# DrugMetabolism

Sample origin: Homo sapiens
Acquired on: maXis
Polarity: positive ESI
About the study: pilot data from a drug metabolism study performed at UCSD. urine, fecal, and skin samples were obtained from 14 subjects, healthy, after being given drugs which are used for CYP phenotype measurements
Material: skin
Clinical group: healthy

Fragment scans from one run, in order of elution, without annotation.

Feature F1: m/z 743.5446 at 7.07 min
**Big peaks (above 33% of base peak)** 743.543
**Small peaks (below 8%)** 87.074	101.091	117.087	159.133	207.146	217.182	220.173	225.181	397.222	411.364	740.439	740.587	741.753

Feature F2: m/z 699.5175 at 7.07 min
**Big peaks (above 33% of base peak)** 699.518
**Small peaks (below 8%)** 101.089	159.133	173.076	175.131	281.193	384.306	433.307	434.304	641.270	695.806	697.460	697.761	697.802

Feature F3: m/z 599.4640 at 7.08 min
**Big peaks (above 33% of base peak)** 355.284	383.315	599.466
**Mid-size peaks (8-33%)** 356.288	384.318
**Small peaks (below 8%)** 95.082	103.072	115.070	117.087	155.138	357.304	395.369	411.363	597.504

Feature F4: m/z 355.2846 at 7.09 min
**Big peaks (above 33% of base peak)** 355.285
**Mid-size peaks (8-33%)** 85.095	127.107	155.135	169.084	175.145	177.006	180.007	191.003	193.019	227.055	243.089	288.119	290.105

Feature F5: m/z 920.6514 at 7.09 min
**Big peaks (above 33% of base peak)** 101.092	115.072	117.087	175.131	215.146	233.176	244.165	273.185	302.211	563.377	737.497	916.625	917.121	917.626

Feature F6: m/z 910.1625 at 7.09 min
**Big peaks (above 33% of base peak)** 108.080	117.088	175.132	233.171	291.218
**Mid-size peaks (8-33%)** 99.075	101.092	115.072	166.123	204.153	262.198	349.259	407.300	425.312

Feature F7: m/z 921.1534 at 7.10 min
**Big peaks (above 33% of base peak)** 101.090	117.088	159.136	175.131	186.123	215.144	233.174	273.185	302.206	563.374	621.423	679.459	917.113	917.630

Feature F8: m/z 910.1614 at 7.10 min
**Big peaks (above 33% of base peak)** 117.089	175.130	233.173	291.217
**Mid-size peaks (8-33%)** 99.077	101.091	108.081	115.070	137.102	157.122	204.151	262.197	349.254	715.527

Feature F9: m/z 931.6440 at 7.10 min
**Big peaks (above 33% of base peak)** 931.644
**Mid-size peaks (8-33%)** 929.664
**Small peaks (below 8%)** 117.084	159.136	175.129	186.123	233.176	505.335	621.417	796.542	853.598	927.274	927.613	929.164

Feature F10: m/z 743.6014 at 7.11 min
**Big peaks (above 33% of base peak)** 743.602
**Small peaks (below 8%)** 101.093	117.087	159.131	175.131	196.154	204.176	207.144	217.180	233.173	251.041	265.189	355.286	741.598

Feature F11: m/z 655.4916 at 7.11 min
**Big peaks (above 33% of base peak)** 655.490
**Mid-size peaks (8-33%)** 337.102	338.109
**Small peaks (below 8%)** 81.025	117.088	159.135	177.110	195.149	207.152	339.113	551.509	652.435	653.437	653.945

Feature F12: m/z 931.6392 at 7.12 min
**Big peaks (above 33% of base peak)** 931.643
**Mid-size peaks (8-33%)** 929.162	929.661
**Small peaks (below 8%)** 157.124	159.135	175.131	217.180	233.173	244.162	447.302	621.424	679.457	927.609	928.157

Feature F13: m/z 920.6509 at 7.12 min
**Big peaks (above 33% of base peak)** 115.071	117.087	175.131	186.122	244.165	302.211	447.300	505.333	563.378	621.417	679.455	853.583	917.121	917.621

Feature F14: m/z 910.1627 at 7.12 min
**Big peaks (above 33% of base peak)** 117.087	137.103	159.138	175.131	204.151	233.175	291.217
**Mid-size peaks (8-33%)** 99.076	108.082	115.071	166.129	262.195	349.258	425.307

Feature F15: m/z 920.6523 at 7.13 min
**Big peaks (above 33% of base peak)** 117.087	157.119	175.132	186.124	215.144	233.171	244.164	273.187	331.231	447.295	505.340	563.378	795.543	917.132

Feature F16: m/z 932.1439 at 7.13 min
**Big peaks (above 33% of base peak)** 932.144
**Small peaks (below 8%)** 101.091	117.089	157.098	157.116	505.336	563.383	679.463	737.505	911.631	929.167	929.657	930.166	930.637

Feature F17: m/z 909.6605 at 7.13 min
**Big peaks (above 33% of base peak)** 115.071	117.087	175.132	233.173	291.216
**Mid-size peaks (8-33%)** 99.076	108.079	137.106	157.123	159.137	166.124	195.144	262.195	425.312

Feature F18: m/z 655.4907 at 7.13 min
**Big peaks (above 33% of base peak)** 655.492
**Mid-size peaks (8-33%)** 337.106	338.107
**Small peaks (below 8%)** 89.057	175.127	178.123	301.207	339.117	389.792	393.040	468.417	653.423	653.783	653.968

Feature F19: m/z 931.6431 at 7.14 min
**Big peaks (above 33% of base peak)** 931.645
**Mid-size peaks (8-33%)** 929.165	929.662
**Small peaks (below 8%)** 117.087	157.122	175.130	217.178	233.173	505.341	621.422	679.456	737.503	921.144	927.625

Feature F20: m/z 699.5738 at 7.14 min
**Big peaks (above 33% of base peak)** 699.578
**Small peaks (below 8%)** 101.093	117.082	133.082	146.110	159.135	162.038	199.132	208.153	217.175	337.102	394.219	487.316	696.552

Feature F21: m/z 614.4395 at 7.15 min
**Big peaks (above 33% of base peak)** 611.463	612.464
**Mid-size peaks (8-33%)** 108.082	137.103	166.130	195.805
**Small peaks (below 8%)** 117.087	175.132	215.162	233.175	244.169	389.251	427.293	447.294

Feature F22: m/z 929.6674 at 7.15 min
**Big peaks (above 33% of base peak)** 175.132	927.282	929.663
**Mid-size peaks (8-33%)** 117.087	159.135	217.184	244.164	273.184	302.213	447.297	679.453	737.504	926.937	927.603

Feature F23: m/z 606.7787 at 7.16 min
**Big peaks (above 33% of base peak)** 87.038	108.082	117.087	137.106	166.125	175.132	233.173
**Mid-size peaks (8-33%)** 99.076	101.092	115.072	157.120	231.157	291.213	425.305

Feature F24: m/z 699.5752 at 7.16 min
**Big peaks (above 33% of base peak)** 699.574
**Small peaks (below 8%)** 81.026	89.054	101.093	117.083	133.076	159.142	175.131	207.146	219.194	233.173	236.166	665.627	675.391

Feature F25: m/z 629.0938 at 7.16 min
**Big peaks (above 33% of base peak)** 629.093
**Mid-size peaks (8-33%)** 99.078	175.134	193.771	204.158	213.784	272.162	291.215	302.204	438.290	621.429
**Small peaks (below 8%)** 81.025	194.108	389.270

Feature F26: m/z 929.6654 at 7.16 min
**Big peaks (above 33% of base peak)** 679.461	853.585	925.644	929.664
**Mid-size peaks (8-33%)** 81.026	101.090	159.137	175.131	186.122	233.176	505.347	563.376	621.420	927.946

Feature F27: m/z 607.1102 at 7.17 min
**Big peaks (above 33% of base peak)** 108.082	115.072	117.087	137.104	175.131
**Mid-size peaks (8-33%)** 87.040	99.077	101.089	118.090	157.119	195.146	204.152	233.177	291.211

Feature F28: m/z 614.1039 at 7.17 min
**Big peaks (above 33% of base peak)** 108.082	117.087	137.103	166.124	175.131	186.121	215.149	233.171	611.464	612.469
**Mid-size peaks (8-33%)** 99.075	157.112	206.136	611.516

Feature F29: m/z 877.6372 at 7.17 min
**Big peaks (above 33% of base peak)** 877.636
**Mid-size peaks (8-33%)** 117.087	873.673	874.675	875.672
**Small peaks (below 8%)** 133.081	159.138	207.148	215.145	215.196	225.176	233.173	234.176	265.188

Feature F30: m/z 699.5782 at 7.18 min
**Big peaks (above 33% of base peak)** 699.574
**Small peaks (below 8%)** 117.086	159.140	175.132	177.112	178.123	186.122	215.150	233.173	265.203	279.714	291.227	397.374	679.605

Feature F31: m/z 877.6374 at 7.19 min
**Big peaks (above 33% of base peak)** 877.637
**Mid-size peaks (8-33%)** 159.137	873.667	874.668	875.672
**Small peaks (below 8%)** 117.086	175.130	178.127	188.099	196.157	207.147	217.178	233.176	236.168

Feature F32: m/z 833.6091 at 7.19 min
**Big peaks (above 33% of base peak)** 833.613
**Mid-size peaks (8-33%)** 829.568	829.638	830.071	830.579	830.648	831.654
**Small peaks (below 8%)** 103.072	175.127	264.169	281.189	397.385	831.087	831.461

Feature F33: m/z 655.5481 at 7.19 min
**Big peaks (above 33% of base peak)** 655.547
**Mid-size peaks (8-33%)** 337.103	338.110
**Small peaks (below 8%)** 108.079	117.089	159.142	197.147	217.179	247.048	280.176	339.112	640.772	653.348	653.436

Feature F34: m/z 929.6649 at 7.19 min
**Big peaks (above 33% of base peak)** 175.132	925.636	929.668
**Mid-size peaks (8-33%)** 99.075	157.120	159.135	273.189	447.289	505.331	563.376	737.495	925.157	926.680	927.594

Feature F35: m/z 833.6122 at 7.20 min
**Big peaks (above 33% of base peak)** 833.611
**Mid-size peaks (8-33%)** 829.633	830.085	830.646	831.651
**Small peaks (below 8%)** 101.089	117.088	159.134	217.182	829.578	830.026	830.274	831.102	831.579

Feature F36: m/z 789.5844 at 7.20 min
**Big peaks (above 33% of base peak)** 787.628	789.585
**Mid-size peaks (8-33%)** 159.137	785.607
**Small peaks (below 8%)** 115.071	117.090	166.124	175.126	195.149	196.152	217.180	233.171	291.210	786.638

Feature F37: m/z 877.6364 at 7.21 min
**Big peaks (above 33% of base peak)** 877.635
**Mid-size peaks (8-33%)** 159.134	217.181	233.173	873.666	875.678
**Small peaks (below 8%)** 101.093	117.086	178.112	203.082	207.016	236.170	874.652	875.483

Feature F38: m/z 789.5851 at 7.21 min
**Big peaks (above 33% of base peak)** 789.584
**Mid-size peaks (8-33%)** 787.624
**Small peaks (below 8%)** 117.089	159.137	166.129	175.133	178.120	217.180	233.175	371.228	398.390	785.616	786.614	787.771

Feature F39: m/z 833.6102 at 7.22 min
**Big peaks (above 33% of base peak)** 833.611
**Mid-size peaks (8-33%)** 829.570	829.641	830.082	830.638	831.650
**Small peaks (below 8%)** 117.087	397.384	398.386	415.246	830.028	830.517	830.582	830.721

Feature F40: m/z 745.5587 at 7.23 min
**Big peaks (above 33% of base peak)** 745.556
**Mid-size peaks (8-33%)** 743.594
**Small peaks (below 8%)** 81.026	101.091	139.105	165.054	207.141	211.097	217.177	233.176	242.978	398.386	741.599	742.585

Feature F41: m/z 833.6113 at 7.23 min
**Big peaks (above 33% of base peak)** 833.612
**Mid-size peaks (8-33%)** 117.086	159.134	829.635	830.079	830.633	831.656
**Small peaks (below 8%)** 178.124	217.187	233.176	795.505	800.044	822.208	829.463

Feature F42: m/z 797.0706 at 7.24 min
**Big peaks (above 33% of base peak)** 81.025	159.135	207.146	217.178
**Mid-size peaks (8-33%)** 101.093	117.087	175.127	208.147	210.110	215.151	233.176	236.159	275.220	291.228

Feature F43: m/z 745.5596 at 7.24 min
**Big peaks (above 33% of base peak)** 745.559
**Mid-size peaks (8-33%)** 743.598
**Small peaks (below 8%)** 117.088	133.084	159.138	207.145	217.184	233.172	358.101	398.381	399.386	741.605	742.581	744.000

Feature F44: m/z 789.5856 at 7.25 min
**Big peaks (above 33% of base peak)** 789.588
**Mid-size peaks (8-33%)** 785.611	787.624
**Small peaks (below 8%)** 101.094	117.087	157.121	159.136	175.128	217.179	233.175	236.167	476.312	786.610	786.762

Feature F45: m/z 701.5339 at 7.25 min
**Big peaks (above 33% of base peak)** 701.532
**Mid-size peaks (8-33%)** 699.571
**Small peaks (below 8%)** 101.091	117.083	185.115	204.186	207.142	217.180	251.180	265.188	397.385	697.614	698.839	699.496

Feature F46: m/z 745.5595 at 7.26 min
**Big peaks (above 33% of base peak)** 745.559
**Mid-size peaks (8-33%)** 743.599
**Small peaks (below 8%)** 101.092	159.135	175.137	178.137	214.158	294.207	397.386	398.385	399.386	741.537	741.588	742.610

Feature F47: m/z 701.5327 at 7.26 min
**Big peaks (above 33% of base peak)** 701.532
**Mid-size peaks (8-33%)** 699.573
**Small peaks (below 8%)** 117.087	217.180	257.149	273.132	305.153	365.144	397.383	398.373	438.325	643.385	699.438	699.968

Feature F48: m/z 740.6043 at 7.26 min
**Big peaks (above 33% of base peak)** 397.382	398.387	740.605
**Mid-size peaks (8-33%)** 159.136	175.143	236.167	283.177	284.177	327.200	327.227	328.202	648.003	737.500	738.482

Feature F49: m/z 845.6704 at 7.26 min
**Big peaks (above 33% of base peak)** 845.669
**Mid-size peaks (8-33%)** 159.136	217.182
**Small peaks (below 8%)** 117.089	133.083	175.130	207.144	217.115	233.173	303.219	842.704	843.526	843.617	843.870

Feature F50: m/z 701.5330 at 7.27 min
**Big peaks (above 33% of base peak)** 701.533
**Mid-size peaks (8-33%)** 699.576
**Small peaks (below 8%)** 101.092	117.088	159.134	175.131	207.145	217.170	236.169	253.139	305.161	332.697

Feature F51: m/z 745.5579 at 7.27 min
**Big peaks (above 33% of base peak)** 745.560
**Mid-size peaks (8-33%)** 743.601
**Small peaks (below 8%)** 83.082	159.136	177.115	233.279	293.163	337.183	361.663	411.185	427.145	698.025	741.584	742.593

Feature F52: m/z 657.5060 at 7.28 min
**Big peaks (above 33% of base peak)** 657.507
**Mid-size peaks (8-33%)** 655.550
**Small peaks (below 8%)** 124.079	159.136	163.071	175.088	217.175	283.257	297.290	355.276	426.413	554.974	573.992	596.509

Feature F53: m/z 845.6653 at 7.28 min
**Big peaks (above 33% of base peak)** 845.668
**Mid-size peaks (8-33%)** 159.137	175.129	178.124	217.178
**Small peaks (below 8%)** 101.094	207.148	218.187	254.195	265.186	553.298	841.700	842.242	842.713

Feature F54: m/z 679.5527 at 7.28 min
**Big peaks (above 33% of base peak)** 337.104	365.135
**Mid-size peaks (8-33%)** 283.174	338.110	366.143	397.386	398.390
**Small peaks (below 8%)** 115.071	175.148	177.107	215.182	365.241	677.436	677.499

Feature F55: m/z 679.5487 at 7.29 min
**Big peaks (above 33% of base peak)** 337.105	365.136	366.140
**Mid-size peaks (8-33%)** 283.175	338.107	397.381	398.390
**Small peaks (below 8%)** 175.145	189.163	217.108	221.225	229.200	284.181	367.159

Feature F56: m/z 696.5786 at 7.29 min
**Big peaks (above 33% of base peak)** 397.381	696.578
**Mid-size peaks (8-33%)** 101.091	117.085	159.136	175.135	179.145	217.105	217.181	257.135	283.177	398.381	399.398	688.061

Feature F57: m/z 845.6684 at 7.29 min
**Big peaks (above 33% of base peak)** 845.669
**Mid-size peaks (8-33%)** 117.088	159.139
**Small peaks (below 8%)** 81.027	85.061	217.179	233.174	236.172	265.187	289.306	328.233	841.921	843.539	843.676

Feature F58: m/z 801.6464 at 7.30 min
**Big peaks (above 33% of base peak)** 801.642
**Mid-size peaks (8-33%)** 159.134	236.169	799.037	800.011
**Small peaks (below 8%)** 117.083	133.081	178.133	196.155	207.148	217.176	265.189	797.493	799.621

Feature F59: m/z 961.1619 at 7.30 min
**Big peaks (above 33% of base peak)** 959.658	961.165
**Mid-size peaks (8-33%)** 795.539	958.178	958.218	958.699
**Small peaks (below 8%)** 159.137	447.289	505.346	679.458	737.526	957.674	958.650	959.175

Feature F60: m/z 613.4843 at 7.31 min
**Big peaks (above 33% of base peak)** 611.524	613.483
**Mid-size peaks (8-33%)** 117.090
**Small peaks (below 8%)** 102.093	133.081	137.104	166.130	175.134	217.106	253.189	291.212	298.216	337.110	611.445
